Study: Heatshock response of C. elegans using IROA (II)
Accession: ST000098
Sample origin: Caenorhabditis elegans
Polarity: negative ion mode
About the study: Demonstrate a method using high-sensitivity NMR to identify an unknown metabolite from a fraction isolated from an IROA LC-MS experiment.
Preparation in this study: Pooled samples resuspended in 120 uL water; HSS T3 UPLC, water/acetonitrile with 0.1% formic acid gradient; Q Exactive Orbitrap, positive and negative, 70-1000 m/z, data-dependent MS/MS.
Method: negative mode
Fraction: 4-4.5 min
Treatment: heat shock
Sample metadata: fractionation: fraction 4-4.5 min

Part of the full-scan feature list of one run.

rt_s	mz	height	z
241	286.176	2.5e5	-
241	179.093	2.4e5	-
241	401.077	2.3e5	-
241	163.024	2.0e5	-
241	301.151	1.3e5	-
242	302.055	6.4e5	-
242	257.077	6.3e5	-
242	204.134	6.2e5	-
242	121.069	6.0e5	-
242	219.107	6.0e5	-
242	337.160	5.8e5	-
242	214.071	5.5e5	-
242	248.132	5.4e5	-
242	332.144	5.1e5	-
242	237.095	5.0e5	-
242	201.076	4.8e5	-
242	319.031	4.8e5	-
242	205.107	4.8e5	-
242	335.154	4.7e5	-
242	174.098	4.5e5	-
242	210.076	4.3e5	-
242	223.102	4.2e5	-
242	175.106	3.7e5	-
242	388.092	3.5e5	-
242	309.076	3.5e5	-
242	218.103	3.4e5	-
242	334.151	3.3e5	-
242	300.045	3.3e5	-
242	336.158	3.2e5	-
242	311.117	3.2e5	-
242	333.149	2.9e5	-
242	239.082	2.8e5	-
242	78.958	2.5e5	-
242	207.088	2.5e5	-
242	78.957	2.1e5	-
242	155.035	2.1e5	-
242	231.050	1.6e5	-
242	177.022	1.4e5	-
243	295.032	6.5e5	-
243	353.112	6.4e5	-
243	231.087	6.2e5	-
243	203.056	5.7e5	-
243	217.071	5.1e5	-
243	233.102	4.7e5	-
243	310.001	4.4e5	-
243	438.104	4.0e5	-
243	248.047	3.9e5	-
243	133.014	3.3e5	-
243	316.150	3.2e5	-
243	371.046	2.9e5	-
243	301.050	2.8e5	-
243	362.016	2.6e5	-
243	261.097	2.5e5	-
243	215.092	2.4e5	-
243	258.145	2.4e5	-
243	299.220	2.1e5	-
243	249.051	2.0e5	-
243	311.004	2.0e5	-
243	91.002	2.0e5	-
243	287.180	2.0e5	-
243	256.074	1.9e5	-
243	199.061	1.8e5	-
243	298.216	1.7e5	-
243	158.045	1.3e5	-
244	201.040	6.0e5	-
244	203.092	4.9e5	-
244	125.024	3.2e5	-
244	268.092	3.0e5	-
244	247.081	2.2e5	-
245	711.240	5.3e5	-
245	143.071	3.1e5	-
245	245.104	2.8e5	-
245	134.047	2.6e5	-
245	149.091	2.5e5	-
245	694.162	1.2e5	-
245	150.095	1.1e5	-
246	227.053	2.8e5	-
246	209.048	2.3e5	-
248	234.062	5.4e5	-
248	243.092	4.8e5	-
248	263.059	3.8e5	-
248	166.062	2.3e5	-
249	385.063	6.2e5	-
249	437.102	4.1e5	-
249	158.082	2.0e5	-
249	84.009	9.9e4	-
250	153.055	2.5e5	-
250	152.035	2.4e5	-
250	288.156	1.5e5	-
251	151.099	5.9e5	-
251	282.073	5.2e5	-
251	263.109	5.1e5	-
251	147.085	4.4e5	-
251	262.106	4.3e5	-
251	318.028	3.9e5	-
251	255.083	3.9e5	-
251	281.098	3.0e5	1
251	291.105	3.0e5	-
251	290.128	2.0e5	-
251	265.106	1.7e5	-
251	289.125	1.5e5	-
251	176.035	1.3e5	-
252	174.022	6.2e5	-
252	332.095	5.9e5	-
252	180.043	4.4e5	-
252	341.125	4.1e5	-
252	405.090	2.9e5	-
252	302.079	2.8e5	-
252	407.096	2.4e5	-
252	311.109	2.3e5	-
252	303.082	2.1e5	-
252	91.641	2.1e5	-
253	136.051	5.6e5	-
253	160.069	4.2e5	-
254	449.093	5.7e5	1
254	462.138	3.3e5	-
254	140.047	1.5e5	-
254	461.135	1.2e5	-
254	162.095	1.2e5	-
255	160.079	6.5e5	-
255	448.089	5.5e5	-
255	159.085	5.4e5	-
255	162.086	5.4e5	-
255	237.115	5.1e5	-
255	247.148	4.9e5	-
255	464.143	4.6e5	-
255	161.092	4.3e5	-
255	183.066	4.1e5	-
255	119.072	3.2e5	-
255	178.957	3.2e5	-
255	160.088	3.0e5	-
255	164.102	2.5e5	-
255	115.059	1.9e5	-
255	229.119	1.6e5	-
255	166.108	1.5e5	-
255	115.062	1.5e5	-
255	118.069	1.4e5	-
255	165.105	1.3e5	-
257	173.045	5.5e5	-
257	190.059	5.2e5	-
257	216.980	4.7e5	-
257	181.026	4.5e5	-
257	201.124	4.4e5	-
257	253.030	4.0e5	-
257	207.144	3.8e5	-
257	315.000	3.6e5	-
257	261.977	3.3e5	-
257	110.025	2.7e5	-
257	202.127	2.3e5	-
257	224.053	2.2e5	-
257	226.060	1.6e5	-
257	204.134	1.6e5	-
257	210.154	1.4e5	-
257	219.123	1.2e5	-
257	225.057	8.3e4	-
257	286.023	7.3e4	-
257	90.993	4.8e4	-
258	179.038	3.9e5	-
258	187.108	2.3e5	-
258	174.059	8.6e4	-
258	184.061	7.8e4	-
258	259.081	4.6e4	-
259	387.088	6.4e5	-
259	446.045	5.7e5	-
259	279.107	4.9e5	-
259	447.049	4.1e5	-
259	158.082	4.0e5	-
259	458.086	3.9e5	-
259	302.093	3.7e5	-
259	311.123	3.4e5	-
259	217.071	3.0e5	-
259	288.138	2.9e5	-
259	269.078	2.0e5	-
259	385.082	2.0e5	-
259	384.078	1.8e5	-
259	369.077	1.5e5	-
259	363.060	1.5e5	-
259	277.106	1.4e5	-
259	382.071	1.4e5	-
259	430.111	1.4e5	-
259	87.045	1.1e5	-
259	307.140	1.1e5	-
259	78.958	9.1e4	-
259	276.103	8.8e4	-
259	342.166	8.1e4	-
259	281.114	7.4e4	-
259	125.035	7.4e4	-
259	245.066	6.7e4	-
260	372.088	5.5e5	-
260	373.091	5.4e5	-
260	361.051	5.4e5	-
260	141.019	5.1e5	-
260	144.029	4.9e5	-
260	338.157	4.5e5	-
260	201.076	4.2e5	-
260	371.085	3.7e5	-
260	337.154	3.3e5	-
260	134.047	2.2e5	-
260	370.081	1.9e5	-
260	207.117	1.4e5	-
260	111.045	1.1e5	-
260	155.035	1.1e5	-
260	261.097	9.9e4	-
261	146.029	4.8e5	-
261	181.050	2.4e5	-
261	174.077	1.7e5	-
261	112.999	1.5e5	-
261	217.107	9.7e4	-
261	200.092	6.4e4	-
262	320.148	1.8e5	-
262	236.929	3.5e4	-
264	351.097	6.1e5	-
264	342.066	4.4e5	1
264	350.093	3.5e5	-
264	349.090	1.9e5	-
264	319.145	1.8e5	-
264	214.071	1.5e5	-
264	409.050	1.0e5	-
264	348.087	9.9e4	-
264	144.047	8.9e4	-
264	420.087	8.6e4	-
264	218.085	7.6e4	-
264	139.003	3.3e4	-
265	215.107	6.7e5	-
265	178.113	5.9e5	-
265	209.087	5.5e5	-
265	241.069	5.1e5	-
265	177.106	4.9e5	-
265	176.100	4.3e5	-
265	174.085	2.8e5	-
265	245.113	1.4e5	1
266	219.087	5.3e5	1
266	112.981	1.2e5	-
266	204.956	1.2e5	-
266	391.083	5.2e4	-
266	392.086	4.7e4	-
267	99.009	2.2e5	-
267	135.048	1.2e5	-
267	103.022	1.1e5	-
267	230.955	1.0e5	-
267	141.055	9.7e4	-
267	206.972	8.5e4	-
267	112.982	8.2e4	-
267	132.073	7.9e4	-
267	153.019	5.7e4	-
267	119.036	5.2e4	-
267	182.977	4.0e4	-
267	260.915	3.8e4	-
267	170.082	3.0e4	-
268	518.171	3.2e5	-
268	174.948	1.1e5	-
268	122.024	7.8e4	-
268	255.048	5.6e4	-
268	162.893	5.2e4	-
268	153.055	5.0e4	-
268	220.965	4.8e4	-
268	138.060	4.6e4	-
269	128.975	6.2e5	-
269	134.087	2.9e5	-
269	196.894	4.2e4	-
269	160.892	3.5e4	-
269	310.001	3.5e4	-
269	319.031	2.8e4	-
271	131.068	5.8e5	-
271	157.050	5.0e5	1
271	129.975	3.9e5	-
271	113.061	3.2e5	-
271	132.074	3.1e5	-
271	167.035	2.4e5	-
271	152.035	2.3e5	-
271	133.080	2.2e5	-
271	149.024	2.1e5	-
271	159.058	1.7e5	-
271	112.999	1.7e5	-
271	146.965	1.3e5	-
271	197.042	1.2e5	-
271	275.992	1.1e5	-
271	112.973	1.0e5	-
271	107.025	4.8e4	-
271	169.877	3.3e4	-
271	153.030	3.1e4	-
271	127.003	2.9e4	-
271	285.908	2.9e4	-
272	235.019	6.7e5	-
272	229.002	6.4e5	-
272	219.087	3.0e5	-
272	255.087	1.1e5	-
272	155.034	1.1e5	-
272	109.041	8.3e4	-
272	123.008	7.1e4	-
272	271.120	5.8e4	-
272	98.025	5.4e4	-
272	126.019	3.9e4	-
272	82.972	3.4e4	-
273	172.937	7.2e4	-
273	135.050	6.3e4	-
273	174.977	6.3e4	-
273	174.931	6.2e4	-
273	112.004	4.7e4	-
273	259.081	3.1e4	-
273	171.102	2.8e4	-
274	188.067	2.8e5	-
274	279.009	2.0e5	-
274	144.047	1.0e5	-
274	130.041	3.4e4	-
275	121.069	2.7e5	-
275	199.058	2.5e5	-
275	247.118	4.6e4	-
275	289.128	4.3e4	-
275	116.044	4.0e4	-
275	146.024	3.0e4	-
275	294.029	3.0e4	-
275	135.045	3.0e4	-
276	379.062	6.6e5	1
276	257.063	6.5e5	-
276	211.058	4.1e5	-
276	389.095	4.1e5	-
276	279.045	3.2e5	-
276	273.028	2.9e5	-
276	388.092	2.6e5	-
276	127.076	1.2e5	-
276	387.088	1.1e5	-
276	112.970	6.9e4	-
276	348.087	5.0e4	-
276	108.989	3.8e4	-
276	140.986	3.0e4	-
276	202.071	2.9e4	-
278	112.982	1.3e5	-
278	245.102	1.1e5	-
278	167.071	7.5e4	-
278	144.881	5.9e4	-
278	90.996	4.9e4	-
278	92.035	4.8e4	-
278	254.926	4.3e4	-
278	150.982	3.6e4	-
278	164.947	3.0e4	-
279	219.087	3.3e5	-
279	213.038	1.2e5	-
279	100.904	3.6e4	-
279	134.036	3.3e4	-
279	152.046	2.9e4	-
280	247.013	2.4e5	-
280	112.999	1.5e5	-
280	215.055	6.0e4	-
280	111.009	5.6e4	-
280	156.894	3.6e4	-
280	163.059	2.7e4	-
280	190.050	2.3e4	-
281	175.061	6.5e5	-
281	127.040	4.0e5	-
281	275.917	4.9e4	-
281	203.056	4.7e4	-
281	251.070	4.3e4	-
281	166.062	3.7e4	-
281	208.916	3.7e4	-
281	234.911	3.7e4	-
281	139.003	3.7e4	-
281	122.036	3.6e4	-
281	136.983	3.2e4	-
281	137.043	3.0e4	-
281	316.896	2.7e4	-
282	181.025	9.5e4	-
282	198.936	7.8e4	-
282	244.047	6.5e4	-
282	247.057	4.5e4	-
282	181.050	4.3e4	-
282	225.897	4.3e4	-
282	212.979	3.2e4	-
282	96.010	2.8e4	-
283	199.061	1.6e5	-
283	371.107	1.2e5	-
283	369.101	1.2e5	-
283	155.071	1.2e5	-
283	368.097	1.1e5	-
283	381.141	9.9e4	-
283	127.015	8.4e4	-
283	372.111	7.7e4	-
283	91.013	7.1e4	-
283	232.944	7.0e4	-
283	380.138	6.7e4	-
283	370.104	6.6e4	-
283	382.145	4.4e4	-
283	126.027	3.2e4	-
283	248.886	3.2e4	-
283	157.071	3.1e4	-
283	327.905	2.5e4	-
283	112.954	2.5e4	-
285	209.926	3.3e5	-
285	144.045	1.9e5	-
285	153.075	1.6e5	-
285	456.860	5.6e4	-
285	379.135	4.4e4	-
285	243.086	4.1e4	-
286	187.061	4.9e5	-
286	164.927	3.9e5	-
286	112.999	1.7e5	-
286	211.058	9.9e4	-
286	205.935	4.7e4	-
286	222.961	2.7e4	-
286	177.952	2.5e4	-
